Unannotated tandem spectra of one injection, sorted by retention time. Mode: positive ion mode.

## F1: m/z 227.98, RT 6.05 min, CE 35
186.9129   999

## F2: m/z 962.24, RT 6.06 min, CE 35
544.2886   120; 960.0038   999

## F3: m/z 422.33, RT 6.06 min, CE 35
307.8459   163; 366.0997   180; 391.0247   999; 404.7517   566

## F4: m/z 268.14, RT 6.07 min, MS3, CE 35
212.0616   999; 252.2514   62

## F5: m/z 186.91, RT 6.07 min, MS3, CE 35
96.9956   89; 114.8416   355; 124.9161   261; 142.8680   317; 145.7709   999

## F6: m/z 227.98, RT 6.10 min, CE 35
186.9225   999; 209.9688   25

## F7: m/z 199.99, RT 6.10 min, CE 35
114.0146   23; 158.9617   999

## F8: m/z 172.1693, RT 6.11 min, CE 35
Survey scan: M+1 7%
130.8934   999

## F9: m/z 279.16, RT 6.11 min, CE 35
148.9372   166; 167.1101   338; 169.1466   26; 201.1030   100; 202.9542   50; 204.2628   184; 204.8828   999; 213.2298   43; 219.0461   41; 233.1051   74; 237.8145   78; 258.9632   25; 261.1530   114; 266.9853   62

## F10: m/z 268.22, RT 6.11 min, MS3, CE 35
212.0416   999; 252.1916   49

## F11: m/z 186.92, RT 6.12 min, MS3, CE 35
97.0840   231; 114.6579   934; 124.7752   635; 142.6848   709; 145.8905   999

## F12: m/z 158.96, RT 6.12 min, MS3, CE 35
96.8384   999; 112.8399   28; 114.8724   285; 117.9386   83; 131.1902   23; 140.7740   45

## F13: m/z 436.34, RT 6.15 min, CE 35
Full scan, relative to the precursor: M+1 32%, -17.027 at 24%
332.1417   32; 389.6573   37; 390.9897   999; 394.8054   51

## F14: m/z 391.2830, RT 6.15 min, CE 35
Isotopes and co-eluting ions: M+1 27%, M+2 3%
148.9437   999; 149.9580   228; 166.9682   252; 260.9776   523; 261.9501   397; 279.9717   652; 347.3512   144; 369.1218   141; 374.8431   568

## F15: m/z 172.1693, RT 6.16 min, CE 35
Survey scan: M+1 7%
89.0912   47; 112.9325   152; 130.8717   999; 151.9509   67

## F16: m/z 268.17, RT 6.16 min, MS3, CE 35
212.0540   999; 252.0788   54

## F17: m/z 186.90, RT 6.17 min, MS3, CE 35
96.7490   165; 114.7316   68; 142.9133   61; 145.8236   999; 159.1169   232

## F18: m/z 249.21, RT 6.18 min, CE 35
100.8950   82; 114.8378   353; 116.9558   178; 172.9794   999; 174.9417   100; 193.0948   47; 205.0083   21; 220.9477   57; 231.2065   75

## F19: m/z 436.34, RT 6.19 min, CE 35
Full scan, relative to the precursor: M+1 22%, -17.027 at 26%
391.0816   999; 393.4759   26; 418.2792   53

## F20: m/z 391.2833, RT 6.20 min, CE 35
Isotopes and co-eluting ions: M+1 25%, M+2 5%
148.9553   999; 150.0100   419; 167.1174   413; 191.8409   50; 229.9587   128; 260.9732   332; 261.7896   165; 278.8735   334; 280.0464   311; 346.2126   160; 348.2233   74; 375.4041   321; 378.3770   60

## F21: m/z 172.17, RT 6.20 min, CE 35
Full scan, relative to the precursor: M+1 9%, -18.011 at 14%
113.0055   43; 126.0082   33; 129.9503   28; 130.9001   999; 153.9827   49

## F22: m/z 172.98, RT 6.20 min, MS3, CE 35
114.7386   232; 116.8840   999

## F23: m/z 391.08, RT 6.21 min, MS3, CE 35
148.8938   999; 166.7394   88; 260.2809   478; 279.0856   410

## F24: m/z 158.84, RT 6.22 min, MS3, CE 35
96.6821   999; 97.3124   168; 114.6949   225; 157.0084   94

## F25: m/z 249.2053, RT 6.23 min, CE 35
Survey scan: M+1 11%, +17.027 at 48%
114.8648   249; 116.8694   134; 132.9303   29; 134.9837   26; 173.0709   999; 174.9671   110; 209.1157   29; 231.1260   142

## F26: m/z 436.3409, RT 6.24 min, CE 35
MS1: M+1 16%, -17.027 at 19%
279.1243   69; 391.0114   999; 396.1686   28

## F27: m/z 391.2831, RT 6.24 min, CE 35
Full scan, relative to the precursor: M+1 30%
149.0132   999; 150.1543   625; 166.9382   138; 261.2042   156; 280.0983   895; 301.9105   226; 318.1511   287; 333.2133   75; 341.6508   68; 351.2194   372; 374.0868   227

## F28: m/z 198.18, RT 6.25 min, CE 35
69.0177   374; 80.8706   354; 82.9769   424; 95.0165   197; 110.9306   796; 121.0299   336; 156.9774   999; 157.8046   303

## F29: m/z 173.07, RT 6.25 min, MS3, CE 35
114.1017   222; 114.9490   384; 116.4481   317; 117.0637   999

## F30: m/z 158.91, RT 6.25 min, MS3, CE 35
96.7939   999; 114.8212   955; 139.4789   685

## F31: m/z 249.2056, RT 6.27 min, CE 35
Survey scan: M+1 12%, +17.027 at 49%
116.9434   122; 132.9044   45; 159.0069   37; 160.8583   23; 172.9520   999; 175.1704   114; 177.0300   24; 181.0126   24; 190.9719   22; 193.0889   48; 202.9865   24; 207.9295   56; 231.1095   200

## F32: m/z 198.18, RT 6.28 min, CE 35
82.8693   609; 85.0591   204; 93.0067   254; 94.8955   197; 107.0163   461; 113.9507   122; 121.0405   348; 128.0832   178; 135.0433   482; 137.9013   83; 156.9360   999; 163.0730   387; 178.1061   281; 180.0605   426

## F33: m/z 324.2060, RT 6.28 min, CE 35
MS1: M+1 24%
162.9184   28; 268.3151   254; 269.2669   999; 280.0611   25

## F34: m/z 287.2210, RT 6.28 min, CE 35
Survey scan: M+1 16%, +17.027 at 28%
186.8223   122; 198.8650   791; 216.9326   609; 245.9491   999; 270.1791   179

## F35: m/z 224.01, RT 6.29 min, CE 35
178.1688   65; 179.8629   35; 182.8935   999; 206.9883   445; 208.2334   102

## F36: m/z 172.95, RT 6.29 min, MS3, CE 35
116.7060   999; 122.6598   299

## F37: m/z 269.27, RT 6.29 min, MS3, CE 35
212.0137   462; 213.1783   999; 253.2266   501

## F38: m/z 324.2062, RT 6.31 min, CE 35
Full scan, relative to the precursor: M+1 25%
212.9697   22; 268.1367   235; 269.1846   999; 307.2309   20

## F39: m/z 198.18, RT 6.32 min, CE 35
68.9836   460; 78.9474   465; 82.9300   997; 85.9755   361; 92.9023   999; 95.0003   386; 97.0071   987; 107.0218   446; 111.0663   348; 120.9538   458; 124.0215   707; 128.0386   482; 135.1788   405; 156.8874   936

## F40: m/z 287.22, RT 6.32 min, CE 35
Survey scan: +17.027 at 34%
246.0097   832; 255.1900   371; 259.7374   999; 263.8934   333; 269.0860   509

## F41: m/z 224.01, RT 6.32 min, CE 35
177.7830   20; 181.0387   32; 182.9503   999; 201.0103   90; 207.2321   242; 208.2117   48

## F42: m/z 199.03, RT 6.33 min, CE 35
68.9696   129; 82.9944   296; 96.8980   128; 111.0732   276; 113.9814   145; 121.1512   473; 124.9902   225; 127.8579   204; 135.0753   81; 138.1503   117; 156.0556   130; 157.8365   999; 163.0232   209; 176.0408   145

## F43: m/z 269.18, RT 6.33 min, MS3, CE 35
212.1930   158; 213.0452   999; 253.0697   80

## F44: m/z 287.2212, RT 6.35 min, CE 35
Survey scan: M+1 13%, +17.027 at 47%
124.9144   56; 158.9017   193; 183.0492   73; 198.8120   150; 215.1740   83; 217.1212   125; 223.0879   406; 225.1604   267; 228.0791   61; 232.9472   230; 239.0151   149; 241.2404   250; 245.8103   999; 269.0370   238

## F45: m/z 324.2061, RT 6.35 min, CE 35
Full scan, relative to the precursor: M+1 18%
213.1585   41; 268.0824   452; 269.2430   999

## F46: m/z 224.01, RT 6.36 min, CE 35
121.9828   23; 178.0529   42; 182.8264   999; 206.1147   52; 207.0318   353; 208.0323   32

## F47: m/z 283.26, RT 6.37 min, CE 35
109.0846   50; 120.9001   42; 133.1277   30; 134.9271   21; 149.1933   20; 165.0312   33; 169.1995   47; 241.0236   24; 241.9468   432; 247.2405   273; 254.2199   30; 265.2317   999; 267.1691   44

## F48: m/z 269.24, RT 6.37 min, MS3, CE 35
102.0642   54; 185.1055   21; 211.9558   266; 213.0168   999; 253.0125   75

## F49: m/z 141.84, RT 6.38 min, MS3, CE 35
97.8891   999; 113.8493   75

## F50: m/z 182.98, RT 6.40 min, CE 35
141.8124   999

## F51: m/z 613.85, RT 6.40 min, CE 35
358.2664   183; 479.0872   200; 565.9079   999; 605.4243   482

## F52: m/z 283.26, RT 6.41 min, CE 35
83.0877   205; 109.0559   140; 163.1156   310; 165.1937   181; 241.7646   999; 265.2173   838

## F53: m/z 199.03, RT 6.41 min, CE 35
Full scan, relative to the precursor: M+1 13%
70.0503   109; 82.8949   471; 95.0918   216; 96.9226   301; 106.9453   224; 111.1514   180; 121.0022   221; 155.0642   360; 156.1703   97; 156.9661   97; 157.9802   999; 163.1839   238; 180.0959   289; 181.1230   671

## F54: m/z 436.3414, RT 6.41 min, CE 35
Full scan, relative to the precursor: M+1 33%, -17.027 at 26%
280.6912   322; 361.8170   406; 365.3788   469; 389.8333   773; 392.1882   999

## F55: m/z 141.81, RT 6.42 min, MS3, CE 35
97.8134   999; 113.9049   27

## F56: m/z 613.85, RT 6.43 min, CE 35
510.9451   369; 522.7130   139; 534.8153   528; 536.9130   308; 567.2901   999; 569.6468   122; 578.8632   580; 595.1469   398; 604.3682   758

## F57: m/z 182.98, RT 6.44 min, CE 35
141.8344   999; 165.0924   22

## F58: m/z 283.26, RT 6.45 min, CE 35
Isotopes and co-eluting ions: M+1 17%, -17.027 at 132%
111.0316   86; 133.1010   53; 143.1345   45; 148.8333   74; 157.1789   48; 176.9799   90; 183.0602   54; 185.1240   53; 198.9034   57; 225.1016   42; 237.1469   85; 242.0503   417; 247.2271   394; 265.3203   999

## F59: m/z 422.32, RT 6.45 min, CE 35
391.0523   999; 417.7068   124

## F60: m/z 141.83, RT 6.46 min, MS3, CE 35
97.8636   999; 113.8207   52

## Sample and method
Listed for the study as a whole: food metagenome, blank sample
MS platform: LTQ-FT (Thermo Fisher Scientific)
Run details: organism: food metagenome; food: Tofu
Project: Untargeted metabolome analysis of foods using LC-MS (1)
